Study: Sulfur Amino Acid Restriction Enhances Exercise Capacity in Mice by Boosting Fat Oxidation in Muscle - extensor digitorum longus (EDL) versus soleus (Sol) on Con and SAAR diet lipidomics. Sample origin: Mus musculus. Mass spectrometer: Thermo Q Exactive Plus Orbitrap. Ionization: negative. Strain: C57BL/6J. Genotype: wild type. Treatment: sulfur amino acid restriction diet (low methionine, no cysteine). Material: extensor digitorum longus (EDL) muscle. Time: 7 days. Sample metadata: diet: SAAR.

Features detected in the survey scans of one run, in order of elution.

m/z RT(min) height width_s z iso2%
207.012 20.41 5.2e4 11 - -
790.539 20.41 5.0e4 17 - -
239.202 20.41 4.9e4 11 - -
919.754 20.43 9.2e4 10 - -
759.957 20.43 9.1e4 6 - -
920.756 20.43 9.0e4 10 1 -
437.155 20.43 5.3e4 17 - -
479.254 20.45 6.5e4 48 - -
834.331 20.45 5.6e4 15 - -
255.160 20.45 5.3e4 15 - -
748.388 20.45 4.3e4 8 - -
311.151 20.48 1.1e5 11 - -
401.218 20.48 6.1e4 13 - -
210.987 20.48 6.1e4 8 - -
552.266 20.48 5.4e4 29 - -
626.548 20.48 5.0e4 15 - -
425.257 20.52 6.2e4 39 - -
758.942 20.55 1.1e5 6 - -
776.418 20.55 7.3e4 14 - -
289.129 20.55 6.5e4 50 - -
824.444 20.55 6.0e4 21 - -
423.179 20.55 5.7e4 15 - -
453.395 20.55 5.5e4 22 - -
255.362 20.57 9.1e4 39 - -
298.943 20.57 7.6e4 6 - -
468.208 20.57 5.3e4 6 - -
397.148 20.57 5.1e4 11 - -
748.063 20.59 7.5e4 11 - -
270.216 20.59 6.8e4 64 - -
253.145 20.59 4.6e4 8 - -
734.570 20.62 8.9e4 57 - -
421.187 20.62 6.3e4 27 - -
482.186 20.62 6.2e4 24 - -
511.291 20.62 5.9e4 8 - -
528.228 20.62 5.0e4 13 - -
508.240 20.62 4.8e4 17 - -
524.233 20.64 6.0e4 18 - -
423.234 20.64 5.4e4 22 - -
219.845 20.64 5.3e4 18 - -
297.135 20.66 7.7e4 13 - -
